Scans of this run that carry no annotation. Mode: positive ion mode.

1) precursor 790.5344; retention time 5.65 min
790.543  100; 732.550  32; 601.522  14; 184.072  6; 731.466  5; 731.539  4; 607.476  3; 621.495  3; 778.540  3; 753.535  3; 781.567  3; 782.564  2; 754.545  2; 778.511  1; 185.074  1; 773.524  1; 644.486  1; 780.571  1; 481.228  1; 773.557  1; 781.537  1; 752.495  1; 619.471  1; 339.284  1; 783.574  1; 717.452  1; 595.474  1; 572.354  1

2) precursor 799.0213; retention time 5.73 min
184.072  100; 795.477  48; 780.562  48; 391.283  42; 391.269  28; 496.348  25; 780.583  24; 780.651  24; 496.326  13; 391.300  11; 794.510  8; 781.562  8; 782.540  8; 780.520  8; 497.357  6

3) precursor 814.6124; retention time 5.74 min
756.556  100; 814.607  22; 184.072  11; 757.564  1

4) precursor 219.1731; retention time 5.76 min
219.174  100; 98.975  68; 203.141  25; 158.995  22; 159.032  16; 107.087  9; 161.133  9; 133.105  7; 161.093  5; 121.098  5; 119.087  5; 159.120  5; 177.987  4; 54.990  4; 187.098  3; 145.097  3; 129.070  3; 105.065  3; 100.039  3; 83.053  2; 175.153  2; 156.089  2; 55.055  1; 67.055  1; 185.131  1; 142.082  1; 131.082  1; 130.075  1

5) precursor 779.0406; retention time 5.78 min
720.468  100; 719.462  96; 595.470  93; 596.473  71; 779.039  32; 573.492  21; 574.492  16; 146.981  16; 756.560  12; 184.073  9; 777.052  5

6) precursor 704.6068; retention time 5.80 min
184.072  100; 185.075  26; 686.567  7; 702.339  4; 124.998  3; 86.097  1

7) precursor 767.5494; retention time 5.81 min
756.555  100; 767.546  96; 184.072  15; 719.464  13; 595.473  11; 626.519  9; 757.566  6; 757.538  3; 573.484  3; 194.057  3; 708.505  2; 574.492  2; 598.505  2; 749.541  2; 714.522  1; 146.982  1; 720.476  1; 584.487  1

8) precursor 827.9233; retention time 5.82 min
802.542  100; 807.578  94; 806.573  84; 769.483  77; 184.072  63; 645.486  57; 803.543  46; 808.579  25; 768.473  25; 644.474  21; 743.467  15; 809.592  14; 669.491  12; 619.469  11; 793.470  7; 620.477  6; 185.074  6; 670.496  6; 793.503  5; 146.981  5; 794.499  5; 804.557  4; 780.551  4; 623.510  4; 767.480  3; 797.038  3; 744.456  3; 825.578  3

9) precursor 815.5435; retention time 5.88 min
806.573  100; 807.577  90; 757.561  65; 184.073  23; 802.539  8; 808.582  5; 756.564  5; 782.569  2; 185.076  2; 783.579  2; 801.547  2; 674.514  1; 645.487  1

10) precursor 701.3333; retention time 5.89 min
184.072  100; 684.473  27; 413.306  17; 701.333  17; 684.505  11; 550.374  10; 550.419  5

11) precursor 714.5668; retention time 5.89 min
573.489  100; 703.574  91; 184.072  58; 666.487  26; 542.488  14; 667.504  3; 520.522  3; 543.498  2; 219.174  1; 704.570  1

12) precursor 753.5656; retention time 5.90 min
725.556  100; 703.581  87; 184.072  79; 666.485  36; 726.557  27; 706.533  24; 704.577  22; 542.507  18; 620.466  15; 704.600  14; 667.485  13; 726.590  12; 703.545  12; 704.542  11; 743.466  11; 619.470  10; 706.576  9; 725.610  9; 542.467  9; 707.551  9; 744.459  8; 185.074  7; 621.464  6; 598.483  6; 705.576  6; 570.466  6; 745.470  5; 707.519  5

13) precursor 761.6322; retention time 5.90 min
703.576  100; 184.072  22; 685.567  1

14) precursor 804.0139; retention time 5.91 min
184.072  100; 745.480  85; 783.576  67; 621.486  60; 782.564  58; 784.573  28; 599.505  10; 745.565  9; 778.529  5; 146.981  5; 779.555  5; 185.075  4; 219.171  3; 801.983  3; 620.470  3; 744.463  2; 124.998  2; 465.244  2; 746.573  2; 619.474  2; 785.595  2; 220.177  2; 502.333  2; 719.472  2; 778.570  1; 524.326  1; 645.498  1; 780.572  1

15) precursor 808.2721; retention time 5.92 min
184.072  100; 185.075  38; 186.077  14; 805.995  9; 124.999  4

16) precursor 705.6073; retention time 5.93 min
184.073  100; 185.076  35; 186.077  16; 687.573  5; 703.338  3; 124.999  2

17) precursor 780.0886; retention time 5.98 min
184.073  100; 756.559  17; 778.541  16; 721.475  16; 596.474  15; 720.466  14; 597.480  14; 595.470  5; 778.067  4

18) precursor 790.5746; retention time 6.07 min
732.555  100; 369.353  13; 184.072  12; 404.388  4

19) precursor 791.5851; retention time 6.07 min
733.558  100; 754.536  14; 184.073  13; 732.555  9; 370.356  6; 369.350  6; 405.393  4; 404.388  3; 185.076  2; 645.485  2; 769.471  2; 755.544  1

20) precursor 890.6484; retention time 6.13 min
807.574  100; 832.592  18; 184.073  11; 806.570  10; 630.558  2

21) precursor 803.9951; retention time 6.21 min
758.573  100; 745.480  72; 621.485  72; 783.573  61; 782.573  48; 184.072  41; 784.580  23; 759.576  9; 599.502  7; 801.992  3; 185.076  3; 146.981  3; 313.275  2; 489.235  1; 785.578  1

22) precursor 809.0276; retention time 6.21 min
184.072  100; 185.075  18; 186.077  6; 124.999  3; 806.003  3; 809.032  2

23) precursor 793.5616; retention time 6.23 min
782.570  100; 184.072  38; 745.477  12; 783.577  12; 621.486  12; 624.509  8; 604.545  6; 784.584  4; 185.076  4; 785.584  3; 781.571  2; 780.545  2; 526.333  2; 622.493  2; 746.478  1; 786.591  1; 599.502  1

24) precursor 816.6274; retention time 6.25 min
758.574  100; 816.615  30; 184.072  18; 782.573  16; 783.578  13

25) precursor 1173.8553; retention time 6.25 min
782.571  100; 783.575  62; 805.558  24; 1173.850  23; 758.576  22; 804.559  13; 806.569  12; 781.558  11; 184.072  11; 784.576  9; 759.581  8; 780.558  7; 832.582  5; 807.571  4; 808.594  3; 759.544  2; 760.559  2; 830.565  2; 785.574  2; 806.529  1; 745.484  1; 796.582  1; 621.486  1; 185.076  1; 780.590  1

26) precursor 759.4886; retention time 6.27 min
184.072  100; 185.074  42; 757.155  24; 124.999  11; 184.857  7; 497.344  6; 184.961  5; 86.097  5; 496.340  5; 576.507  3; 503.332  3; 166.062  2

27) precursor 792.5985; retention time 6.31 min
792.590  100; 758.573  46; 759.577  40; 184.073  28; 784.586  4; 783.578  4; 782.572  3; 194.057  3; 785.593  3; 599.506  2; 760.577  2; 185.076  1; 651.529  1; 780.554  1; 623.507  1; 790.057  1

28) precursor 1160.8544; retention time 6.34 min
780.556  100; 758.574  78; 1160.856  49; 784.593  36; 781.558  31; 804.539  29; 808.600  20; 782.597  20; 184.071  17; 804.585  15; 759.588  11; 597.491  9; 806.565  9; 806.585  9; 782.561  9; 783.588  8; 806.612  7; 806.643  6; 805.597  6; 783.559  6; 805.537  3; 783.617  3; 830.559  2; 782.528  2; 747.505  2; 722.463  2; 810.628  1; 780.092  1

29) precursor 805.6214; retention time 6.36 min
784.588  100; 785.591  92; 805.623  87; 184.072  51; 786.593  5; 185.075  3; 746.483  2; 622.493  2; 780.549  2; 783.584  1

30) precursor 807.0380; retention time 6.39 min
184.072  100; 747.495  75; 623.503  69; 748.497  40; 624.502  31; 784.588  15; 601.521  15; 146.980  9; 785.594  8; 602.523  7; 786.594  6; 185.074  5; 787.589  4; 804.000  4

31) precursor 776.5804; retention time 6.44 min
718.570  100; 184.073  97; 768.570  60; 746.591  24; 768.539  22; 717.548  19; 623.491  19; 635.511  13; 601.508  13; 759.519  12; 746.563  12; 635.543  11; 746.620  11; 186.078  9; 264.274  9; 185.074  8; 758.568  7; 746.541  7; 709.489  7; 607.515  7; 596.544  7; 769.564  5; 718.608  5; 709.467  5; 635.584  4; 758.594  4; 389.296  4

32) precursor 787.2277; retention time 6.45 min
184.073  100; 185.076  37; 186.077  23; 785.090  4; 124.999  4; 784.594  3; 772.591  3; 187.081  2

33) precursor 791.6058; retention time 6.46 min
650.525  100; 184.072  67; 185.076  9; 649.518  7; 789.053  3

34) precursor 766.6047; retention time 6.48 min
625.522  100; 184.073  17; 339.290  11; 581.542  5; 580.541  2; 764.117  1; 330.280  1

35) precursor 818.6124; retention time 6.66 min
760.589  100; 818.615  82; 184.073  20

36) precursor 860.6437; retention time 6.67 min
760.582  100; 184.073  54; 761.589  10; 762.582  2

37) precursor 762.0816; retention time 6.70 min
184.073  100; 185.075  36; 125.000  8; 186.077  7; 759.163  4; 86.097  4; 760.160  3; 497.344  2; 166.062  2; 496.343  1

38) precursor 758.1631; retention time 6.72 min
184.073  100; 185.074  5; 740.626  2; 124.998  2

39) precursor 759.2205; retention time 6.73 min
184.072  100; 185.075  17; 757.200  4; 740.636  3; 124.997  3

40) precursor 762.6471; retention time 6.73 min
184.072  100; 185.075  61; 186.077  37; 760.164  16; 124.999  7; 86.097  3; 498.346  3; 497.344  3

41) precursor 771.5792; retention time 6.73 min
760.591  100; 184.073  54; 723.496  14; 599.505  10; 761.593  10; 185.076  6; 762.594  3; 577.518  2; 194.057  2; 146.981  2; 578.518  2; 769.133  1

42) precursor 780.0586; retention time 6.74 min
780.064  100; 184.073  11; 504.349  9; 478.328  8; 760.574  5; 577.526  4; 760.607  3; 639.533  3; 578.517  3; 761.616  3; 761.588  3; 505.352  3; 651.951  3; 638.933  2; 479.327  2; 762.592  2; 739.449  1; 651.914  1; 578.538  1; 596.545  1; 744.609  1; 777.567  1; 772.520  1; 740.493  1; 491.797  1; 479.350  1; 739.472  1; 777.543  1

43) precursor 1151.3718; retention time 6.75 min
782.569  100; 760.585  79; 1151.377  28; 761.606  11; 184.073  8; 723.488  7; 783.578  4; 783.560  4; 761.573  3; 599.498  2; 723.529  1; 783.524  1

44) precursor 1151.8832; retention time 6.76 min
782.574  100; 760.590  85; 783.580  62; 761.598  58; 1151.893  47; 723.492  9; 184.074  9; 724.490  6; 599.525  4; 723.533  3; 835.612  3; 783.662  2; 835.588  2; 835.645  2; 786.630  2; 780.550  2; 577.532  2; 781.041  1; 761.551  1; 724.528  1

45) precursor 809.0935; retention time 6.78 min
184.072  100; 750.521  89; 749.514  79; 760.591  72; 782.572  71; 625.518  65; 626.522  61; 761.591  55; 783.577  54; 809.089  34; 603.542  19; 604.542  18; 786.604  18; 146.981  15; 798.522  11; 797.518  9; 185.076  8; 673.515  8; 674.523  8; 723.510  6; 724.503  6

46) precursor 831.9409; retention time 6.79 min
811.605  100; 810.610  81; 184.073  69; 786.605  41; 773.515  39; 649.523  37; 812.617  18; 808.594  7; 185.075  6; 787.607  4; 627.537  3; 812.674  2; 829.910  2; 146.983  2; 797.530  2; 809.585  1; 772.544  1; 603.534  1; 673.501  1; 648.503  1; 125.002  1; 506.360  1

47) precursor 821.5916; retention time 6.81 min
810.604  100; 184.072  39; 649.518  15; 773.511  12; 811.606  11; 808.593  7; 786.608  6; 809.590  4; 185.075  4; 650.522  3; 813.614  2; 652.537  2; 774.511  2; 627.553  1; 818.990  1; 526.329  1; 797.506  1; 673.519  1

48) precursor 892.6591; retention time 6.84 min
834.604  100; 810.596  19; 184.076  8; 526.334  8; 608.330  8; 832.550  4; 808.594  2; 810.633  2; 526.355  1; 506.365  1; 627.540  1; 834.656  1

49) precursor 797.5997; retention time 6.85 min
786.604  100; 797.609  64; 184.073  18; 749.512  10; 787.608  10; 625.529  5; 788.619  2; 749.549  2; 789.611  2; 784.094  2; 146.979  2; 625.496  2; 194.059  2; 783.569  2; 185.076  1; 603.524  1; 502.327  1; 750.494  1; 787.559  1

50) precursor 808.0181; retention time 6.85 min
787.608  100; 786.604  81; 184.073  40; 788.612  33; 749.510  12; 625.523  10; 185.075  4; 603.538  3; 789.601  1; 784.094  1; 146.982  1; 125.000  1

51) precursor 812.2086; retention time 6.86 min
184.073  100; 185.076  37; 186.077  12; 124.999  7; 810.018  6; 86.097  3; 809.016  3; 525.376  2

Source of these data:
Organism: Mus musculus
Study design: Male C57BL6 mice were fed control or high-fat diet, some given streptozotocin, and some switched back from high-fat to control chow (diet reversal). Plasma, sciatic nerve and dorsal root ganglia were collected at 16 or 24 weeks of age to study effects on neuropathy by lipidomics.
Treatment: control diet
Time: 16 weeks of age
Material: plasma
Strain: C57BL/6
Dataset: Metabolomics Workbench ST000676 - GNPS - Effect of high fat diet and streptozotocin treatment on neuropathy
